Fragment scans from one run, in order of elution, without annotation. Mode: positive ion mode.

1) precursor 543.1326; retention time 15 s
Big peaks (>30%): 543.1325
Small peaks (<10%): 118.0873, 152.0577, 198.1139, 216.0609, 245.0530, 258.1095, 296.0705, 297.1472, 365.1047, 381.0911, 522.2249, 540.2291, 541.2293

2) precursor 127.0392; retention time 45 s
Big peaks (>30%): 127.0391
Mid-size peaks (10-30%): 109.0292

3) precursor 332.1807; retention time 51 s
Big peaks (>30%): 149.0602
Mid-size peaks (10-30%): 105.0340, 188.0711
Small peaks (<10%): 86.0982, 146.0612, 150.0639

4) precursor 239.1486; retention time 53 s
Big peaks (>30%): 134.0962
Mid-size peaks (10-30%): 108.0459, 120.0802, 122.0601, 161.1054, 162.0905
Small peaks (<10%): 84.0455, 84.0841, 107.0510, 114.0536, 135.0968, 147.0649, 148.0757, 192.0663

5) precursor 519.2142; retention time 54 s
Big peaks (>30%): 188.0706
Mid-size peaks (10-30%): 146.0603, 189.0744, 205.0974
Small peaks (<10%): 159.0909

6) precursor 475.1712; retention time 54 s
Big peaks (>30%): 188.0709
Mid-size peaks (10-30%): 146.0602, 189.0745, 205.0977
Small peaks (<10%): 144.0812, 159.0943

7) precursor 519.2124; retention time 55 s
Big peaks (>30%): 188.0706
Mid-size peaks (10-30%): 146.0602, 189.0742, 205.0972
Small peaks (<10%): 159.0935

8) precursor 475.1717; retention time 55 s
Big peaks (>30%): 188.0709
Mid-size peaks (10-30%): 146.0608, 189.0734, 205.0974
Small peaks (<10%): 144.0839, 159.0914, 201.1233

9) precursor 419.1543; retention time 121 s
Big peaks (>30%): 419.1538
Mid-size peaks (10-30%): 187.1098, 357.1491, 359.1322
Small peaks (<10%): 86.0973, 99.0461, 143.1217, 147.0474, 149.0084, 151.0396, 188.0709, 275.1029, 358.1546, 417.1691

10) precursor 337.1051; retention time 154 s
Big peaks (>30%): 337.1053
Mid-size peaks (10-30%): 146.0618, 147.0437, 177.0559, 202.1312, 276.1373
Small peaks (<10%): 84.0460, 120.0825, 138.0568, 149.0122, 160.0794, 189.0752, 246.1234, 277.1419

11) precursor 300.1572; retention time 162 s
Big peaks (>30%): 195.0918
Mid-size peaks (10-30%): 285.1244
Small peaks (<10%): 143.1231, 178.0886, 185.0743, 196.0956, 206.0858, 207.0908, 221.1118, 239.1201

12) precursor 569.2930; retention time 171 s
Big peaks (>30%): 323.1971
Mid-size peaks (10-30%): 86.0976, 196.1340, 210.1107, 230.1407, 245.1838, 324.1980, 337.1040, 353.2091, 371.2184, 372.2223, 389.2295
Small peaks (<10%): 354.2101, 567.2690

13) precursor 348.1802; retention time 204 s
Big peaks (>30%): 263.0706, 265.0864, 291.0657
Mid-size peaks (10-30%): 131.1298, 157.1092, 204.0980, 235.0760, 247.0762, 266.0901, 275.1718, 290.1498, 292.0685, 301.1507, 348.1793

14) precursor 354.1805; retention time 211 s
Big peaks (>30%): 157.1072, 278.0575, 293.0813, 295.0961, 321.0782
Mid-size peaks (10-30%): 98.0613, 131.1301, 186.0867, 235.0750, 257.1646, 263.0715, 267.1014, 277.0885, 296.0985

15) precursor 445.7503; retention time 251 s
Big peaks (>30%): 89.0613, 99.0427, 133.0868, 177.1086, 216.0999, 227.1037, 305.1588, 347.1678, 349.1780, 391.1993, 393.2064, 419.2274, 435.2254, 443.2206

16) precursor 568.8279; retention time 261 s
Big peaks (>30%): 110.0721, 228.1349, 245.1283, 333.0635
Mid-size peaks (10-30%): 72.0828, 117.1030, 200.1395, 211.1079, 217.1349, 235.1191, 316.1873, 344.1982, 453.2534, 481.2538

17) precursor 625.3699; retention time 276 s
Big peaks (>30%): 622.0295
Mid-size peaks (10-30%): 540.0066, 623.0322
Small peaks (<10%): 228.1345, 477.9885, 558.0183

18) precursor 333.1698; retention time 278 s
Big peaks (>30%): 105.0349, 149.0599
Mid-size peaks (10-30%): 150.0630

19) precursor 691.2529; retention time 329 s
Big peaks (>30%): 337.1046
Mid-size peaks (10-30%): 338.1098, 425.3190
Small peaks (<10%): 377.1421, 409.1636, 455.3219

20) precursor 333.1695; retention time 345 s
Big peaks (>30%): 149.0603
Mid-size peaks (10-30%): 105.0350, 150.0616

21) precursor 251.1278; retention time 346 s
Big peaks (>30%): 149.0585, 177.0554
Mid-size peaks (10-30%): 125.0582, 153.0536, 195.0669
Small peaks (<10%): 105.0483, 123.0431, 178.0581, 196.0598

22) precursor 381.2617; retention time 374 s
Big peaks (>30%): 381.2621
Mid-size peaks (10-30%): 205.0837
Small peaks (<10%): 201.1248, 209.0781, 219.1438, 221.0815, 227.0953, 239.0916, 261.1473, 275.1339, 277.1524, 289.1465, 290.1479, 345.1968

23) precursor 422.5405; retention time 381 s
Big peaks (>30%): 131.0025, 149.0103, 318.0132

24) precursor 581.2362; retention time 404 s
Big peaks (>30%): 581.2363
Mid-size peaks (10-30%): 178.0863, 455.1707, 512.1657
Small peaks (<10%): 105.0346, 224.0935, 455.1315, 456.1744, 493.2052, 497.1868, 513.1677, 563.2214

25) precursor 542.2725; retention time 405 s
Big peaks (>30%): 225.0752, 331.1899, 350.1673, 359.1682, 387.1498, 405.1595, 423.1697
Mid-size peaks (10-30%): 97.0642, 195.0889, 313.1776, 324.1417, 337.0966, 359.6717, 406.1620

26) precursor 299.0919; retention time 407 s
Big peaks (>30%): 179.0338
Mid-size peaks (10-30%): 254.2841, 284.2968
Small peaks (<10%): 180.0378, 266.2842

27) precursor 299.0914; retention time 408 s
Big peaks (>30%): 179.0340, 254.2845, 284.2950
Mid-size peaks (10-30%): 240.2683, 266.2855
Small peaks (<10%): 60.0483, 81.0708, 95.0872, 109.1032, 180.0374

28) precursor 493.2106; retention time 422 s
Big peaks (>30%): 383.1561, 401.1620, 419.1759, 437.1866
Mid-size peaks (10-30%): 289.0606, 293.1099, 323.1172, 341.1277, 357.1217, 402.1686, 420.1809, 438.1911, 455.1950, 493.2162

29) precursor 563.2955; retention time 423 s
Big peaks (>30%): 239.0894, 331.1536, 345.2084, 364.1803, 373.1848, 373.6879, 401.1636, 419.1773, 437.1849
Mid-size peaks (10-30%): 227.0912, 261.1529, 341.1246, 382.1898, 420.1764

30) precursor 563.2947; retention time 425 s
Big peaks (>30%): 227.0922, 239.0919, 341.1275, 345.2065, 373.1864, 373.6874, 383.1515, 401.1624, 419.1754, 437.1840, 438.1841
Mid-size peaks (10-30%): 331.1555, 340.1597, 420.1776

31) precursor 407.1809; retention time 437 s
Big peaks (>30%): 269.0401, 407.1821
Mid-size peaks (10-30%): 241.0452, 270.0457
Small peaks (<10%): 271.0504, 338.1138

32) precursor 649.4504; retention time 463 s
Big peaks (>30%): 337.1055, 649.4501
Mid-size peaks (10-30%): 338.1100

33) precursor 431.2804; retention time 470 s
Big peaks (>30%): 233.0812
Mid-size peaks (10-30%): 177.0196, 219.0992, 289.1460
Small peaks (<10%): 195.0329, 234.0840, 275.1656, 290.1441, 429.3197

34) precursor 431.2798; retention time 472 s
Big peaks (>30%): 233.0793, 429.3212
Mid-size peaks (10-30%): 177.0195, 195.0290, 219.1028, 234.0829
Small peaks (<10%): 231.0679, 289.1455, 290.1495, 307.1546, 429.2684

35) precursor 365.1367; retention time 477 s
Big peaks (>30%): 167.0340, 221.0816, 239.0917
Mid-size peaks (10-30%): 179.0350, 203.0699, 223.0967, 240.0959, 365.1375
Small peaks (<10%): 168.0391, 175.0716, 179.0720, 183.0268, 197.0484, 222.0839

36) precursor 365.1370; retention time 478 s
Big peaks (>30%): 167.0343, 221.0807, 239.0915
Mid-size peaks (10-30%): 222.0844, 223.0960
Small peaks (<10%): 139.0389, 168.0370, 175.0758, 179.0714, 203.0711, 240.0949, 365.1373

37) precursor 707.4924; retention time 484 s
Big peaks (>30%): 707.4926
Mid-size peaks (10-30%): 365.1367
Small peaks (<10%): 366.1463, 407.2708

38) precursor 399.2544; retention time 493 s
Big peaks (>30%): 219.0655
Mid-size peaks (10-30%): 195.0286, 220.0705, 275.1268
Small peaks (<10%): 175.0165, 177.0154, 273.1128

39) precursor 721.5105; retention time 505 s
Big peaks (>30%): 721.5064
Small peaks (<10%): 337.0986

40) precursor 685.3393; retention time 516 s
Big peaks (>30%): 385.0929, 441.1558, 505.1493, 506.1519
Mid-size peaks (10-30%): 147.0439, 301.0375, 386.0958, 421.0915, 442.1578, 561.2138
Small peaks (<10%): 357.0909, 373.0919, 487.1442, 562.2125

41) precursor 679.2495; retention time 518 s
Big peaks (>30%): 337.1056, 365.1367
Mid-size peaks (10-30%): 366.1407
Small peaks (<10%): 338.1041, 367.1398

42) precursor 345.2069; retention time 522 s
Big peaks (>30%): 163.0390, 219.1013
Mid-size peaks (10-30%): 105.0334, 163.0746, 181.0511, 203.0692, 275.1624
Small peaks (<10%): 164.0408, 177.0597, 220.1025, 221.0819, 345.2068

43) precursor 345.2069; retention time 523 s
Big peaks (>30%): 163.0387, 219.1025
Mid-size peaks (10-30%): 105.0351, 163.0758, 275.1616
Small peaks (<10%): 151.0380, 164.0454, 164.0764, 177.0554, 181.0524, 203.0695, 220.1074, 221.0840

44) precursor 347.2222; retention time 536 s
Big peaks (>30%): 217.0866, 235.0976, 291.1615
Mid-size peaks (10-30%): 175.0409, 175.0778, 236.1009
Small peaks (<10%): 135.0810, 145.0649, 189.0943, 199.0715, 218.0672, 218.0931, 271.1334, 292.1710

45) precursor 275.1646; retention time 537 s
Big peaks (>30%): 163.0406, 219.1006
Mid-size peaks (10-30%): 135.0436, 181.0499
Small peaks (<10%): 164.0411, 220.1035

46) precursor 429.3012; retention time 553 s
Big peaks (>30%): 219.1017, 249.1126, 305.1749
Mid-size peaks (10-30%): 163.0385, 231.1007, 250.1087
Small peaks (<10%): 164.0433, 177.0590, 232.1084, 247.0947, 303.1613, 306.1783

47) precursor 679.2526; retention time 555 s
Big peaks (>30%): 337.1049, 365.1360
Mid-size peaks (10-30%): 338.1071, 366.1393

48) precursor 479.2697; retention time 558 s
Big peaks (>30%): 479.2678

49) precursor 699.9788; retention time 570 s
Big peaks (>30%): 337.1066, 699.9764
Small peaks (<10%): 338.1065

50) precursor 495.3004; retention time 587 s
Big peaks (>30%): 495.3000
Small peaks (<10%): 270.3224

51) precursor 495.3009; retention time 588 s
Big peaks (>30%): 494.5673, 495.5703
Mid-size peaks (10-30%): 495.3000
Small peaks (<10%): 495.4943

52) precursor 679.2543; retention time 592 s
Big peaks (>30%): 337.1051, 365.1369
Mid-size peaks (10-30%): 338.1098, 366.1395
Small peaks (<10%): 367.1366

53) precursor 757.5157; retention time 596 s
Big peaks (>30%): 757.5211
Mid-size peaks (10-30%): 337.1021
Small peaks (<10%): 365.1524, 505.3394

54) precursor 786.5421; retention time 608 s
Big peaks (>30%): 786.5397
Small peaks (<10%): 184.0733, 186.1273, 337.1089, 365.1332, 389.2479, 447.2960, 621.4222, 679.4658

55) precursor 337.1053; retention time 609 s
Big peaks (>30%): 337.1046
Small peaks (<10%): 256.8867

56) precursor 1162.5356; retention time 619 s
Big peaks (>30%): 703.2551, 704.2576, 801.3277, 1162.5305
Mid-size peaks (10-30%): 705.2619, 802.3276
Small peaks (<10%): 701.2642, 702.2629, 731.2502, 803.3309

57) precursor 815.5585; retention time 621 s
Big peaks (>30%): 815.5602
Mid-size peaks (10-30%): 337.1040
Small peaks (<10%): 184.0717, 215.1475, 338.1098, 447.2895, 563.3799, 595.2042, 613.2093

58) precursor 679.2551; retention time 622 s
Big peaks (>30%): 337.1049, 365.1368
Mid-size peaks (10-30%): 366.1419
Small peaks (<10%): 338.1090, 367.1409

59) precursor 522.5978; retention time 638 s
Big peaks (>30%): 522.5971
Small peaks (<10%): 521.3141, 522.5257

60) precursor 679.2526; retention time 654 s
Big peaks (>30%): 337.1060, 365.1374
Mid-size peaks (10-30%): 366.1398
Small peaks (<10%): 338.1086

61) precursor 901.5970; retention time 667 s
Big peaks (>30%): 901.5970
Small peaks (<10%): 99.0808, 117.0910, 175.1356, 200.1222, 337.1066, 417.2500, 475.2902, 533.3328, 591.3793, 649.4248, 765.4986, 823.5314, 899.1137

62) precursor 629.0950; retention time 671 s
Big peaks (>30%): 629.0947
Small peaks (<10%): 337.1083, 496.3230, 621.4228

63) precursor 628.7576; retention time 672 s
Big peaks (>30%): 628.7570
Small peaks (<10%): 337.1051, 409.2636

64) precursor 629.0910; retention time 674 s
Big peaks (>30%): 629.0944
Small peaks (<10%): 337.1071, 496.3192, 505.3342

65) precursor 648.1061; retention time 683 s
Big peaks (>30%): 337.1055
Mid-size peaks (10-30%): 338.1074, 648.1063

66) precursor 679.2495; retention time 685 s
Big peaks (>30%): 337.1049, 365.1367
Mid-size peaks (10-30%): 338.1094, 366.1409

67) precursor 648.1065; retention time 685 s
Big peaks (>30%): 337.1052, 648.1067
Mid-size peaks (10-30%): 338.1098

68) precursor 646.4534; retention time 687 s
Big peaks (>30%): 337.1057
Small peaks (<10%): 338.1093

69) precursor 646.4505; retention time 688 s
Big peaks (>30%): 337.1054
Small peaks (<10%): 338.1122, 632.4148

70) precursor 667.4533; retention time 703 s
Big peaks (>30%): 667.4495
Small peaks (<10%): 337.1024, 351.2198, 394.2452, 417.2477, 423.2686, 447.2847, 496.3338, 505.3324, 525.3497, 533.3284, 651.7632

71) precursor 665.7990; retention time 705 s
Big peaks (>30%): 136.0636, 337.1108, 365.1388, 380.2445, 409.7636, 438.2795, 452.2892, 467.3054, 651.7643, 663.4750

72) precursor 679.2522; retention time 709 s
Big peaks (>30%): 337.1057, 365.1364, 551.3312
Mid-size peaks (10-30%): 338.1089, 366.1413, 495.2656, 496.2700, 552.3317, 607.3914, 608.3961, 663.4525
Small peaks (<10%): 664.4590

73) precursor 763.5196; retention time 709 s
Big peaks (>30%): 101.0726
Mid-size peaks (10-30%): 102.0751, 337.1013
Small peaks (<10%): 226.9538

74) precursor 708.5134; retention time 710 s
Big peaks (>30%): 365.1361
Mid-size peaks (10-30%): 366.1430, 495.2654, 551.3341, 607.3888, 663.4530, 664.4563
Small peaks (<10%): 337.1039, 496.2669, 552.3314, 608.3947

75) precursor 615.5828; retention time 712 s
Big peaks (>30%): 615.5801
Small peaks (<10%): 337.1007

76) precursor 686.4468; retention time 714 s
Big peaks (>30%): 686.4501
Small peaks (<10%): 394.2430, 423.2671, 452.2850, 475.2908, 481.3061, 481.7989, 510.3289, 510.8293, 568.8710, 591.3779, 670.7802, 671.4624, 683.9603

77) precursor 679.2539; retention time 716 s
Big peaks (>30%): 337.1052, 365.1366
Mid-size peaks (10-30%): 338.1076, 366.1403

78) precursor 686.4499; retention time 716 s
Big peaks (>30%): 686.4521
Small peaks (<10%): 175.1343, 337.1052, 380.2474, 409.2690, 438.2884, 452.2866, 670.7795, 671.4399, 679.4592

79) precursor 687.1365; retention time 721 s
Big peaks (>30%): 687.1350
Mid-size peaks (10-30%): 685.4354
Small peaks (<10%): 365.1385, 380.2491, 438.2883, 467.3062, 505.3398, 670.7886

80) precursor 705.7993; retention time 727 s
Big peaks (>30%): 365.1363, 705.7997
Mid-size peaks (10-30%): 366.1370
Small peaks (<10%): 337.1028, 452.2905, 533.3262, 690.1291, 690.4611, 690.7949

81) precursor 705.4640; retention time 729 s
Big peaks (>30%): 365.1356, 705.4686
Mid-size peaks (10-30%): 337.1045, 366.1403, 690.4646
Small peaks (<10%): 226.9501, 394.2446, 423.7686, 452.2857, 475.2912, 510.3197, 533.3232, 539.3553, 690.1377

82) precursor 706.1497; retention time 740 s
Big peaks (>30%): 365.1363, 706.1492
Mid-size peaks (10-30%): 366.1343
Small peaks (<10%): 132.9871, 135.0024, 158.9650, 337.1062, 447.2958

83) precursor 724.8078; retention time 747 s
Big peaks (>30%): 724.8087
Mid-size peaks (10-30%): 685.4405
Small peaks (<10%): 385.2392, 481.3034, 709.4700

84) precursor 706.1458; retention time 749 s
Big peaks (>30%): 365.1380, 706.1485
Mid-size peaks (10-30%): 366.1392
Small peaks (<10%): 226.9514, 337.1080

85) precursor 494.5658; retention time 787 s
Big peaks (>30%): 494.5675
Small peaks (<10%): 158.9636, 184.8895, 226.9494, 252.8781, 381.7926, 426.8057

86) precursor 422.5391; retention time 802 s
Big peaks (>30%): 131.0018, 149.0110, 167.0231
Mid-size peaks (10-30%): 393.9722
Small peaks (<10%): 116.9844, 132.0010, 180.9916, 271.9294, 294.9805, 316.9229

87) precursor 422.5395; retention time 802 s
Big peaks (>30%): 130.9995, 149.0128, 167.0240
Mid-size peaks (10-30%): 98.9764, 116.9871, 180.9899, 415.9675
Small peaks (<10%): 393.9874, 413.9788

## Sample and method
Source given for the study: food metagenome
Acquired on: maXis
Preparation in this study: Standard global foodomics ethanol extraction; C18 reversed-phase UHPLC; Bruker maXis Impact QTOF, positive polarity LC-MS/MS.
Method: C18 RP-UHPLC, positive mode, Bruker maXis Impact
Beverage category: beer
Material: Ballast Point Russian Imperial Stout-9.8% ABV
Extract: ethanol extraction
Project: GFOP beverage
Tags: food, beverage
